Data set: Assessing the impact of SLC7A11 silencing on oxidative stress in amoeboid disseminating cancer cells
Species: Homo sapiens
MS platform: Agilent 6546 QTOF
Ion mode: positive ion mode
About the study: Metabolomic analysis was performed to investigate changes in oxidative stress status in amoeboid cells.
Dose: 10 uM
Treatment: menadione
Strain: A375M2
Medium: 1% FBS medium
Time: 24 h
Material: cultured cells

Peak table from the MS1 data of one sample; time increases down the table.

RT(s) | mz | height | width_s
1171 | 508.373 | 5.1e3 | 15
1172 | 493.237 | 1.9e4 | 7
1172 | 352.243 | 1.9e4 | 7
1173 | 318.238 | 6.5e3 | 8
1173 | 269.207 | 5.2e3 | 30
1175 | 465.242 | 3.1e4 | 6
1175 | 419.180 | 1.1e4 | 5
1176 | 577.198 | 8.4e3 | 5
1176 | 759.569 | 5.8e3 | 13
1176 | 834.584 | 5.7e3 | 41
1176 | 889.543 | 5.5e3 | 6
1177 | 340.391 | 2.8e4 | 6
1177 | 203.105 | 2.3e4 | 8
1177 | 235.131 | 1.9e4 | 7
1177 | 471.289 | 1.0e4 | 9
1177 | 556.271 | 6.4e3 | 5
1178 | 161.095 | 2.8e4 | 8
1178 | 294.204 | 2.5e4 | 8
1178 | 315.133 | 2.4e4 | 7
1178 | 277.177 | 1.7e4 | 9
1178 | 435.196 | 1.2e4 | 7
1178 | 575.329 | 1.1e4 | 6
1178 | 179.105 | 9.0e3 | 9
1178 | 595.238 | 6.3e3 | 7
1178 | 175.110 | 5.1e3 | 6
1178 | 133.100 | 5.1e3 | 12
1179 | 813.560 | 9.0e3 | 10
1179 | 845.517 | 7.6e3 | 7
1179 | 322.235 | 6.9e3 | 9
1179 | 209.152 | 6.3e3 | 9
1179 | 367.163 | 6.1e3 | 13
1180 | 607.238 | 2.9e4 | 6
1180 | 575.213 | 6.0e3 | 5
1180 | 773.358 | 5.3e3 | 5
1181 | 454.289 | 9.4e3 | 8
1181 | 460.410 | 8.3e3 | 6
1181 | 476.271 | 7.7e3 | 8
1181 | 807.564 | 5.8e3 | 34
1182 | 801.491 | 1.2e4 | 7
1183 | 568.453 | 1.8e4 | 5
1183 | 381.143 | 1.4e4 | 8
1183 | 451.227 | 8.5e3 | 18
1183 | 365.111 | 8.3e3 | 6
1183 | 571.217 | 5.5e3 | 6
1183 | 539.211 | 5.1e3 | 6
1184 | 558.269 | 7.0e3 | 5
1184 | 732.566 | 5.8e3 | 11
1185 | 601.337 | 5.3e3 | 28
1186 | 757.465 | 1.8e4 | 6
1186 | 365.145 | 1.1e4 | 9
1186 | 701.310 | 7.7e3 | 6
1186 | 752.510 | 7.1e3 | 8
1186 | 679.328 | 7.1e3 | 6
1187 | 479.258 | 1.8e4 | 7
1187 | 496.336 | 1.1e4 | 15
1187 | 530.420 | 9.2e3 | 4
1187 | 709.461 | 6.2e3 | 9
1187 | 1199.830 | 5.1e3 | 27
1188 | 399.234 | 1.5e4 | 6
1188 | 437.190 | 1.5e4 | 6
1188 | 416.260 | 1.4e4 | 6
1188 | 518.317 | 1.3e4 | 13
1188 | 458.282 | 1.1e4 | 5
1188 | 709.470 | 6.2e3 | 7
1189 | 713.439 | 2.6e4 | 6
1189 | 497.211 | 2.3e4 | 6
1189 | 565.293 | 8.4e3 | 6
1189 | 708.484 | 8.1e3 | 6
1189 | 887.386 | 5.2e3 | 9
1190 | 1019.601 | 2.4e4 | 6
1190 | 526.272 | 1.6e4 | 6
1190 | 225.110 | 1.6e4 | 6
1190 | 467.224 | 1.3e4 | 6
1190 | 512.281 | 1.2e4 | 6
1190 | 955.424 | 8.5e3 | 4
1190 | 318.238 | 5.2e3 | 7
1191 | 272.108 | 7.5e3 | 6
1191 | 665.439 | 7.5e3 | 8
1192 | 519.409 | 1.3e4 | 5
1192 | 664.457 | 1.2e4 | 6
1192 | 293.172 | 1.1e4 | 6
1192 | 480.401 | 7.0e3 | 5
1194 | 593.288 | 1.5e4 | 6
1194 | 565.228 | 1.4e4 | 8
1195 | 475.227 | 2.8e4 | 7
1195 | 445.253 | 1.4e4 | 6
1196 | 529.425 | 1.4e4 | 4
1196 | 620.433 | 1.1e4 | 6
